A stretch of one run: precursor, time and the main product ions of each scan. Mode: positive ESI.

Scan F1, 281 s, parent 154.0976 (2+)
{"peaks": [[154.0976,57],[136.0870,22],[112.0873,21],[95.0610,100],[83.0610,3],[68.0503,5]]}

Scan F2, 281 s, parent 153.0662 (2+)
{"peaks": [[153.0659,100],[136.0396,11],[126.0546,3],[110.0604,5],[108.0447,13],[107.0854,1],[96.0447,1],[95.0135,2],[92.0501,30],[85.1980,1],[85.1721,1],[85.1012,1],[80.0502,6],[79.0548,1],[77.7769,1],[67.0187,2],[65.0394,1],[64.4153,1],[53.0394,2]]}

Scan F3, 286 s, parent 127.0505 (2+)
{"peaks": [[127.0504,100],[110.0604,1],[110.0241,26],[109.0402,7],[107.8786,1],[94.7311,1],[94.6387,1],[90.2936,1],[90.2574,1],[86.3101,1],[86.2298,1],[86.2021,1],[84.0450,8],[82.4819,1],[82.4449,2],[82.0295,3],[81.0452,1],[78.9640,2],[78.8985,2],[78.8938,1],[78.8745,1],[78.8695,1],[77.9420,1],[75.5768,2],[75.5494,1],[72.4601,1],[56.0503,4],[54.0348,3]]}

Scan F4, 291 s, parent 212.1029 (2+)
{"peaks": [[168.0682,10],[166.0978,100],[138.1024,33],[123.0111,39],[121.0754,19],[90.0919,38],[88.0763,11],[85.4785,9],[81.7248,8],[72.0816,53],[70.0659,89],[59.0499,18],[58.0661,71]]}

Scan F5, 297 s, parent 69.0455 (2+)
{"peaks": [[69.0456,100]]}

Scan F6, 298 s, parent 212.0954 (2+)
{"peaks": [[212.0956,100],[168.0688,1],[166.0980,8],[138.1028,2],[123.0114,3],[121.0760,1],[95.0609,1],[90.0921,3],[88.0763,1],[72.0816,3],[70.0659,7],[59.0499,1],[58.0661,5]]}

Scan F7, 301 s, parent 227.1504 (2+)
{"peaks": [[227.1505,100],[210.0948,3],[185.1405,8],[169.1336,8],[168.1134,9],[167.0705,1],[154.8618,1],[154.8451,1],[128.1072,1],[121.7886,1],[114.0917,6],[107.8816,1],[100.0764,3],[97.0765,1],[90.2298,1],[78.9430,1],[78.8513,1],[78.8423,1],[78.8355,1],[75.5279,1],[75.5175,1],[72.4822,1],[72.0816,6],[72.0453,1],[70.0659,1],[64.4176,1],[58.9374,1],[55.0553,1]]}

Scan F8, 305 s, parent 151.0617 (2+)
{"peaks": [[151.0616,100],[110.0353,14],[94.0407,5],[82.0408,3],[78.2348,1],[55.0299,2]]}

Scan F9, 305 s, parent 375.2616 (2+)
{"peaks": [[592.4091,1],[591.4219,44],[573.4115,2],[434.3116,4],[398.2895,1],[375.2617,81],[296.2147,3],[158.1177,19],[127.0755,6],[116.1073,13],[116.0708,4],[115.0757,8],[113.0600,1],[99.0810,2],[98.0969,7],[88.0761,2],[87.0447,2],[84.0816,1],[83.0499,100],[81.0706,2],[72.0816,15],[70.0659,2],[59.0500,2],[58.0660,1],[55.0551,8]]}

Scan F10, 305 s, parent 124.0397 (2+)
{"peaks": [[124.0396,100],[96.0450,8],[80.0502,15],[78.0345,4],[53.0395,1]]}

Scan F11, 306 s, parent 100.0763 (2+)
{"peaks": [[100.0763,100],[83.0863,1],[82.0658,4],[72.0816,1],[56.0504,11],[55.0551,2]]}

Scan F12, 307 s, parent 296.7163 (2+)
{"peaks": [[435.3144,14],[434.3132,5],[319.2300,1],[296.7162,100],[238.6743,2],[159.1207,3],[158.1176,9],[142.0515,1],[132.3104,1],[117.0745,1],[116.0708,5],[113.0601,1],[99.1001,1],[98.0969,4],[96.2216,1],[88.7621,1],[88.0764,1],[84.7721,1],[84.0814,1],[81.1219,1],[77.9418,1],[77.5523,1],[74.2577,1],[73.0849,1],[72.0816,5],[67.0550,1],[58.0660,2],[57.0708,1]]}

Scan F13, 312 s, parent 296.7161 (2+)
{"peaks": [[435.3151,13],[434.3129,5],[417.3046,2],[296.7163,100],[238.6745,2],[238.1735,1],[159.1207,3],[158.1179,8],[117.0745,2],[116.1073,1],[116.0707,5],[113.0599,1],[98.0970,5],[88.0762,1],[87.0444,1],[84.0814,1],[78.8561,1],[78.7500,1],[78.7197,1],[78.6815,1],[78.6390,1],[73.0849,1],[72.0815,5],[67.0551,2],[59.0501,1],[58.0660,2]]}

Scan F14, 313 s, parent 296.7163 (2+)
{"peaks": [[435.3151,14],[434.3125,5],[296.7163,100],[238.6741,3],[159.1209,3],[158.1177,8],[116.0707,5],[113.0604,1],[98.0969,5],[88.0763,2],[87.0446,1],[86.3605,1],[86.3258,1],[86.3038,1],[84.0816,1],[81.0706,1],[79.0062,1],[78.9691,1],[78.9633,1],[78.9578,1],[75.6346,1],[73.0851,1],[72.5221,1],[72.0816,4],[70.0659,1],[67.0550,1],[58.0660,1],[57.0706,1]]}

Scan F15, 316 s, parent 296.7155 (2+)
{"peaks": [[435.3151,14],[434.3130,4],[417.3052,1],[319.2303,1],[300.3131,2],[296.7162,100],[238.6749,3],[238.1736,1],[209.3505,1],[159.1209,2],[158.1175,7],[117.0743,1],[116.0708,5],[113.0603,1],[98.0971,4],[88.0765,1],[85.5512,1],[85.0656,1],[83.0495,1],[78.4284,1],[72.0815,4],[67.0552,1],[58.0660,2]]}

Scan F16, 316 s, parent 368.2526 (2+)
{"peaks": [[592.4042,6],[577.4062,49],[559.3969,1],[476.3209,4],[434.3114,17],[416.3015,2],[289.2081,2],[144.1022,15],[127.0758,7],[115.0756,7],[102.0917,1],[102.0557,3],[99.0812,1],[88.8344,1],[84.0816,4],[83.0498,100],[81.0707,3],[74.0611,4],[59.0377,1],[58.0660,6],[55.0552,7]]}

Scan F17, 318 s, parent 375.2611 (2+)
{"peaks": [[592.4068,2],[591.4218,45],[573.4099,3],[434.3106,4],[416.3003,1],[375.2616,92],[296.2144,3],[158.1177,19],[127.0755,6],[116.1073,13],[116.0712,3],[115.0757,10],[99.0810,2],[98.0969,7],[88.0763,2],[87.0445,2],[84.0816,1],[83.0499,100],[81.0708,2],[72.0816,14],[70.0659,1],[59.0501,1],[58.0660,1],[57.0583,1],[55.0551,7]]}

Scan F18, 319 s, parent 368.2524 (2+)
{"peaks": [[592.4038,8],[577.4061,51],[559.3998,2],[476.3210,3],[434.3123,14],[416.3006,1],[289.2063,3],[144.1019,13],[127.0757,7],[115.0758,8],[102.0917,1],[102.0556,3],[99.0809,1],[87.0446,1],[84.0814,3],[83.0498,100],[81.0706,1],[77.6326,1],[74.0607,3],[59.0501,1],[59.0373,1],[58.0660,5],[55.0551,7]]}

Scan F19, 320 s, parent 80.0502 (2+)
{"peaks": [[80.0502,100],[53.0395,2]]}

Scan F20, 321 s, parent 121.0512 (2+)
{"peaks": [[121.0512,100],[94.0406,10],[67.0299,1]]}

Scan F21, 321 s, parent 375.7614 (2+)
{"peaks": [[592.4249,40],[591.4196,10],[574.4153,1],[435.3138,3],[434.3115,2],[375.7632,100],[296.7164,2],[159.1207,4],[158.1175,16],[127.0758,4],[117.1109,1],[116.1073,10],[116.0707,4],[115.0757,8],[98.0970,5],[88.0763,3],[87.0448,1],[84.0815,1],[84.0531,14],[83.0498,96],[81.0704,1],[78.4711,1],[73.0848,1],[72.0816,16],[70.0658,1],[58.0659,1],[55.0552,7]]}

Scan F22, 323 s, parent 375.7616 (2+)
{"peaks": [[592.4250,37],[591.4205,10],[574.4141,2],[435.3130,3],[434.3097,2],[375.7632,100],[300.3663,2],[296.7168,3],[159.1208,4],[158.1178,15],[127.0759,5],[117.1113,1],[116.1073,11],[116.0797,2],[116.0709,3],[115.0757,8],[99.0809,2],[98.0969,6],[88.0763,3],[87.0446,1],[84.0813,1],[84.0532,15],[83.0498,93],[81.0704,2],[73.0850,1],[72.0815,14],[58.0660,1],[55.0551,8]]}

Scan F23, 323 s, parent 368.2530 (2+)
{"peaks": [[592.4022,5],[577.4064,51],[559.3942,2],[476.3219,4],[434.3109,16],[416.3010,2],[300.3697,1],[289.2067,3],[144.1020,14],[127.0755,7],[115.0757,6],[102.0918,2],[102.0556,3],[99.0808,2],[87.0447,1],[85.0290,1],[84.0814,3],[83.0498,100],[74.0607,3],[72.0815,1],[58.0659,6],[55.0551,7]]}

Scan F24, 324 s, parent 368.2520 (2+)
{"peaks": [[592.4062,6],[577.4063,51],[476.3204,5],[434.3114,16],[416.2965,2],[300.3171,2],[289.2060,3],[144.1019,15],[127.0757,7],[115.0758,8],[102.0919,1],[102.0554,3],[99.0810,2],[84.0815,4],[83.0498,100],[81.0706,2],[74.0608,3],[72.0817,1],[59.0501,1],[58.0659,5],[55.0552,7]]}

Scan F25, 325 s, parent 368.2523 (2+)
{"peaks": [[592.4050,6],[577.4059,50],[476.3207,3],[434.3114,17],[416.3010,3],[368.2534,4],[300.3143,2],[289.2044,2],[154.2921,1],[144.1019,15],[127.0755,6],[115.0754,8],[102.0924,2],[102.0553,4],[99.0810,3],[87.0448,1],[84.0816,5],[83.0498,100],[81.0706,3],[74.0609,3],[59.0374,1],[58.0660,5],[55.0551,9]]}

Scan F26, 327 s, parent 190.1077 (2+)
{"peaks": [[190.1071,18],[172.0973,7],[162.0552,8],[149.0239,2],[148.0969,17],[144.1375,10],[144.1021,100],[144.0458,2],[130.0655,3],[116.0501,5],[107.8827,2],[102.0919,25],[97.6971,2],[96.2304,2],[88.8154,2],[85.0655,28],[84.8248,2],[84.7972,2],[84.0815,21],[81.0976,2],[77.9476,2],[77.6057,2],[74.3391,2],[74.2932,2],[70.0660,2],[67.0548,8],[60.0456,2],[57.0709,5]]}

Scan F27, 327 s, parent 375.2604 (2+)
{"peaks": [[592.4088,2],[591.4218,44],[573.4129,3],[434.3101,4],[375.2616,78],[300.3192,1],[296.2144,3],[158.1178,18],[127.0755,6],[116.1074,13],[116.0710,4],[115.0757,9],[99.0809,2],[98.0970,7],[88.0765,3],[87.0447,2],[86.0970,1],[84.0814,1],[83.0499,100],[81.0706,2],[72.0816,15],[70.0660,2],[59.0500,2],[58.0660,2],[55.0551,7]]}

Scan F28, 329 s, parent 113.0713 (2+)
{"peaks": [[113.0713,63],[96.0083,2],[95.0609,100],[70.0295,2],[68.0502,11]]}

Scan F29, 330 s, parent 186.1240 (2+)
{"peaks": [[186.1240,100],[168.0651,1],[140.1071,1],[140.0706,20],[128.0710,1],[126.0551,12],[114.0666,9],[112.0761,5],[93.3455,1],[93.3123,1],[89.0534,1],[88.9148,1],[86.0720,1],[85.1525,1],[85.0514,1],[85.0225,1],[85.0130,1],[85.0079,1],[85.0000,1],[84.9944,1],[84.0811,1],[84.0449,6],[81.2645,1],[77.8370,1],[77.8153,1],[73.0654,4],[68.0503,1],[55.0551,7]]}

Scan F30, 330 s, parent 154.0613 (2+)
{"peaks": [[159.0672,1],[154.0612,100],[136.0867,1],[136.0506,19],[121.7869,1],[113.0350,1],[112.0871,1],[95.0609,9],[95.0245,20],[93.0020,1],[88.8164,1],[86.3618,1],[84.8535,1],[84.8261,1],[84.7925,1],[84.7086,1],[84.0814,1],[81.1241,1],[81.0982,1],[81.0930,1],[81.0340,1],[77.6065,1],[77.5422,1],[74.3399,1],[69.0454,3],[68.0139,18],[58.9358,1],[54.1277,1]]}

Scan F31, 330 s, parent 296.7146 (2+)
{"peaks": [[435.3151,15],[434.3110,5],[417.3056,2],[318.2278,1],[300.3615,2],[296.7160,100],[238.6750,2],[211.7091,1],[184.4721,1],[159.1215,3],[158.1175,8],[153.3430,1],[147.0418,1],[138.5555,1],[131.4688,1],[116.1069,1],[116.0707,5],[113.0600,2],[99.1002,1],[98.0969,4],[88.0761,2],[84.0813,1],[78.2690,1],[77.9370,1],[72.0815,5],[67.0550,1],[58.0661,1],[55.0551,1]]}

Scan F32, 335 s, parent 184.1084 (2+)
{"peaks": [[184.1094,45],[166.0978,100],[142.0986,5],[138.0919,2],[125.0711,12],[124.0868,9],[124.0771,1],[107.8791,1],[107.0609,21],[95.0609,11],[86.2310,1],[83.0614,1],[81.0455,39],[80.0503,5],[79.0525,1],[75.5793,1]]}

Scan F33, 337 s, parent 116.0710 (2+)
{"peaks": [[121.7907,1],[116.0710,100],[98.1232,1],[98.0607,42],[97.4296,1],[86.3649,1],[85.3153,1],[85.2702,1],[85.2169,1],[85.1800,1],[81.4619,1],[81.4570,1],[78.0224,1],[77.9916,1],[77.9577,1],[77.9471,1],[77.8861,1],[74.7403,1],[74.6788,1],[72.0451,1],[70.0660,25],[69.0343,1],[65.9659,1],[62.7145,1],[57.8983,1],[56.0504,1],[55.0552,7],[55.0188,20]]}

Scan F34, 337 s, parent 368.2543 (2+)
{"peaks": [[592.4067,6],[577.4068,45],[476.3221,4],[434.3113,14],[416.3011,3],[368.2544,2],[289.2068,2],[144.1022,13],[127.0757,6],[115.0758,6],[102.0918,2],[102.0555,3],[99.0810,2],[84.0813,4],[83.0499,100],[81.0705,2],[74.0608,3],[58.0660,5],[55.0552,6]]}

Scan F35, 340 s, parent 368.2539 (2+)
{"peaks": [[592.4072,6],[577.4064,53],[476.3228,5],[434.3113,15],[416.2997,2],[289.2073,3],[144.1020,15],[127.0756,6],[115.0757,7],[102.0920,2],[102.0557,3],[87.0447,2],[84.0815,4],[83.0499,100],[81.0706,2],[74.0608,3],[58.0661,4],[55.0551,6]]}

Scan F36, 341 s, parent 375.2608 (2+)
{"peaks": [[591.4218,44],[573.4144,2],[434.3099,3],[375.2615,100],[296.2157,3],[158.1176,15],[127.0756,5],[116.1074,11],[116.0708,3],[115.0757,9],[99.0810,2],[98.0969,5],[88.0764,2],[87.0448,2],[83.0498,89],[81.0707,2],[72.0815,13],[70.0660,2],[55.0552,6]]}

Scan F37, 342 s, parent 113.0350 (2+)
{"peaks": [[113.0349,55],[96.0086,14],[95.0610,100],[95.0245,1],[82.0531,1],[70.0295,19],[68.0503,11],[68.0137,1]]}

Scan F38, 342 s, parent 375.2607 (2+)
{"peaks": [[591.4220,43],[573.4120,3],[434.3098,5],[375.2617,88],[300.3167,2],[296.2146,4],[158.1177,18],[127.0755,5],[116.1074,12],[116.0709,3],[115.0755,9],[99.0810,1],[98.0968,7],[88.0764,2],[87.0448,2],[84.0813,2],[83.0498,100],[81.0707,2],[72.0815,14],[55.0551,7]]}

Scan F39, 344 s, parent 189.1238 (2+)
{"peaks": [[202.4576,1],[189.1237,10],[171.0837,2],[155.1967,1],[143.1179,1],[118.0864,5],[108.8751,1],[98.5152,2],[93.8810,1],[89.5662,1],[89.5346,1],[86.3670,1],[86.0971,30],[85.5430,1],[85.5131,1],[85.4979,1],[82.5129,1],[81.7844,2],[81.7785,1],[81.7567,1],[78.2681,2],[74.9504,1],[72.0816,100],[69.0706,1],[67.3717,1],[64.4170,1],[58.9365,1],[55.0551,12]]}

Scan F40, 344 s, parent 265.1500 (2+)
{"peaks": [[364.2483,22],[300.3182,10],[265.1535,13],[247.1367,16],[223.0968,16],[195.6356,100],[187.0612,15],[182.6289,16],[174.6123,34],[167.6046,19],[165.0544,12],[162.1128,14],[161.6043,26],[154.5972,8],[148.5970,16],[144.1025,17],[141.5888,20],[122.0275,8],[105.0704,19],[95.0861,8],[93.0707,20],[91.0548,36],[85.0291,89],[81.0707,16],[79.0549,23],[67.0553,15],[60.0818,18],[58.9960,8]]}

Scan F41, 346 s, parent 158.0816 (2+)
{"peaks": [[158.0813,43],[140.0705,25],[133.0727,1],[122.0608,1],[117.0744,13],[116.0709,26],[112.0761,83],[108.7830,1],[103.4149,1],[99.0689,2],[98.0689,6],[98.0609,22],[96.2337,1],[94.0655,2],[93.8058,1],[89.4958,2],[89.4892,1],[85.4763,1],[85.4702,2],[84.0818,2],[84.0453,2],[81.7160,1],[81.7023,1],[78.1798,1],[74.9134,1],[70.0659,100],[69.0346,2],[55.0188,2]]}

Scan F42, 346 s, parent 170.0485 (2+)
{"peaks": [[170.0483,100],[153.0375,7],[152.0708,31],[152.0338,2],[142.0862,13],[134.0602,8],[128.0708,8],[126.0554,11],[124.0867,6],[124.0761,38],[111.0444,5],[110.0604,7],[109.0527,7],[108.0810,2],[108.0448,6],[106.0654,9],[96.0815,13],[96.0448,2],[90.0920,97],[84.9876,2],[84.9578,2],[84.0450,6],[80.0502,3],[79.0550,5],[72.0816,49],[70.0659,19],[69.0342,2],[56.0504,2]]}

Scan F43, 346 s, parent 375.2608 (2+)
{"peaks": [[592.4150,1],[591.4218,46],[573.4116,3],[434.3128,4],[375.2617,81],[296.2151,3],[158.1177,19],[127.0756,6],[116.1074,12],[116.0710,3],[115.0758,9],[99.0810,3],[98.0970,6],[88.0764,3],[84.7216,1],[84.0814,3],[83.0499,100],[80.9992,1],[77.5616,1],[72.0816,15],[70.0657,1],[55.0551,7]]}

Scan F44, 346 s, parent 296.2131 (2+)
{"peaks": [[462.3075,1],[434.3114,19],[416.3014,1],[318.2278,1],[296.2148,100],[238.1733,3],[158.1177,11],[116.1078,1],[116.0710,7],[113.0602,2],[98.0970,6],[95.0860,1],[88.0762,1],[85.0654,1],[84.0814,1],[81.0707,1],[78.2620,1],[72.0816,5],[67.0551,2],[59.0501,1],[58.0660,1],[57.0343,1]]}

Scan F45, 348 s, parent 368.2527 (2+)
{"peaks": [[592.4053,7],[577.4064,51],[476.3214,4],[434.3117,15],[416.2959,4],[289.2072,3],[144.1020,15],[127.0756,7],[115.0757,8],[102.0918,1],[102.0554,4],[87.0447,1],[85.0293,1],[84.0813,4],[83.0499,100],[81.0706,2],[74.0607,3],[72.0816,2],[58.0660,5],[55.0552,6]]}

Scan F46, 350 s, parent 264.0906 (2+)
{"peaks": [[264.0902,100],[246.1336,43],[246.0799,32],[228.1231,19],[228.0691,30],[218.1383,8],[216.0697,6],[200.1282,19],[200.0742,8],[186.0585,75],[184.0432,8],[182.0632,4],[170.0636,6],[168.0486,5],[157.0558,6],[155.0398,22],[154.0329,2],[151.0452,2],[140.0536,2],[139.0452,4],[132.1022,2],[126.0374,31],[87.0320,5],[86.0970,4],[85.0113,6],[70.0660,4],[61.0294,2],[58.9960,2]]}

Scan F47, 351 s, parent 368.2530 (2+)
{"peaks": [[592.4059,5],[577.4060,53],[559.4078,2],[476.3208,4],[434.3121,16],[416.3006,2],[289.2066,3],[186.1497,2],[144.1020,15],[127.0757,7],[115.0758,8],[102.0555,3],[99.0808,3],[84.0815,4],[83.0499,100],[81.0706,2],[74.0608,3],[58.0661,5],[55.0551,6]]}

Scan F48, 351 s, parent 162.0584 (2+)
{"peaks": [[162.0584,100],[145.0319,10],[120.0656,2],[120.0117,33],[116.0532,72],[100.0765,1],[88.0398,2],[74.0067,33],[73.0114,4],[70.0659,6]]}

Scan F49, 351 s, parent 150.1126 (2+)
{"peaks": [[150.1126,100],[133.0509,6],[132.1021,28],[122.0606,1],[114.0917,4],[109.0517,1],[106.0867,1],[94.0658,1],[88.0763,10],[84.0815,1],[70.0659,17]]}

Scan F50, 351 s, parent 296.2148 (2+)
{"peaks": [[434.3116,16],[416.3013,1],[318.2282,1],[296.2148,100],[238.1722,4],[158.1176,11],[153.4631,1],[116.1073,1],[116.0711,6],[113.0604,1],[107.8792,1],[100.0759,1],[98.0971,5],[88.0766,2],[85.4702,1],[84.0816,2],[83.0862,1],[81.7167,1],[81.0707,1],[78.2047,1],[74.9144,1],[72.0817,6],[70.0657,1],[69.0707,1],[67.0551,1],[58.0661,2],[57.0344,1],[55.0551,1]]}

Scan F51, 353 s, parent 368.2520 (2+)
{"peaks": [[592.4046,5],[577.4066,50],[559.3953,2],[476.3232,4],[434.3116,15],[289.2083,2],[144.1020,14],[127.0757,6],[115.0758,8],[102.0556,4],[99.0814,1],[84.0814,5],[83.0499,100],[81.0707,1],[74.0609,3],[58.0659,5],[55.0551,6]]}

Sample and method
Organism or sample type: Homo sapiens
Mass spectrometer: Thermo Q Exactive HF hybrid Orbitrap
Time: infancy
Material: feces
Clinical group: not peanut allergic (tolerant)
This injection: chromatography: HILIC; SeQuant ZIC-pHILIC (150 x 2.1 mm,5um); allergic infant: Tolerant infant
Title: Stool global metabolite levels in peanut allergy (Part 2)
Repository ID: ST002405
